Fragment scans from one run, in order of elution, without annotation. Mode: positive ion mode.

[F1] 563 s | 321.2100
89.0945 12
108.9838 10
133.1467 11
151.1627 17
192.1074 9
261.1456 13
262.0387 8
289.3220 13
303.0649 100
303.9654 17

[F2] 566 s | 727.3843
184.0737 58
197.0757 20
327.2269 67
343.1328 27
369.1891 40
371.1634 49
385.2112 25
577.3416 21
613.2698 94
669.3225 100

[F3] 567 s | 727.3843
642.3261 5
667.3829 4
669.3317 100
709.3899 5

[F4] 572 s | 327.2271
132.9676 55
177.0660 25
229.1800 17
239.0967 36
250.9797 44
253.2216 30
267.1942 18
295.2307 17
309.2585 100
310.3494 19

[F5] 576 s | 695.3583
123.0417 16
184.0732 69
295.1929 16
321.2076 17
329.1642 12
383.1552 15
457.1931 100
535.8200 12
621.3848 15
677.4169 32

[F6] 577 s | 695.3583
457.2024 27
494.3061 10
547.2985 10
610.1249 10
621.2140 30
637.4125 36
659.0598 15
663.4116 15
677.3472 100
678.3740 23

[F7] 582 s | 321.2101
163.1221 10
195.1831 23
208.9695 11
210.8598 9
219.0876 12
263.0833 14
279.2188 15
293.2976 8
303.1601 100
304.2121 30

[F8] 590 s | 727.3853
357.2395 5
371.1124 46
642.2070 6
653.4584 6
664.2702 8
667.5451 7
669.3519 100
683.3942 6
709.4893 14
718.5582 5

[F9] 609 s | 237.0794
104.1026 17
123.0142 9
125.0315 9
139.0350 11
159.0490 11
163.1307 8
178.1665 9
179.1469 13
191.1795 18
219.1218 100

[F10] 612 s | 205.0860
100.9772 9
106.8880 9
121.1014 14
175.9661 10
187.1120 12
205.0879 100

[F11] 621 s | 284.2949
134.0504 10
178.0943 13
201.0513 14
206.0043 14
222.1573 11
225.9841 12
242.1476 12
266.0630 60
267.1499 49
284.2924 100

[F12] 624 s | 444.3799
296.2380 19
310.3817 31
359.0695 59
369.1245 18
384.1858 34
385.0493 15
386.2425 39
426.2922 81
427.3629 100
429.1564 13

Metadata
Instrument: LTQ Velos ETD
Study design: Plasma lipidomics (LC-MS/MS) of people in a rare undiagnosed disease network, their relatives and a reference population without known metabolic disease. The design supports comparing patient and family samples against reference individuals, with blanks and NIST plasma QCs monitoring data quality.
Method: LC-MS/MS lipidomics positive mode
Run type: pooled QC
Dataset: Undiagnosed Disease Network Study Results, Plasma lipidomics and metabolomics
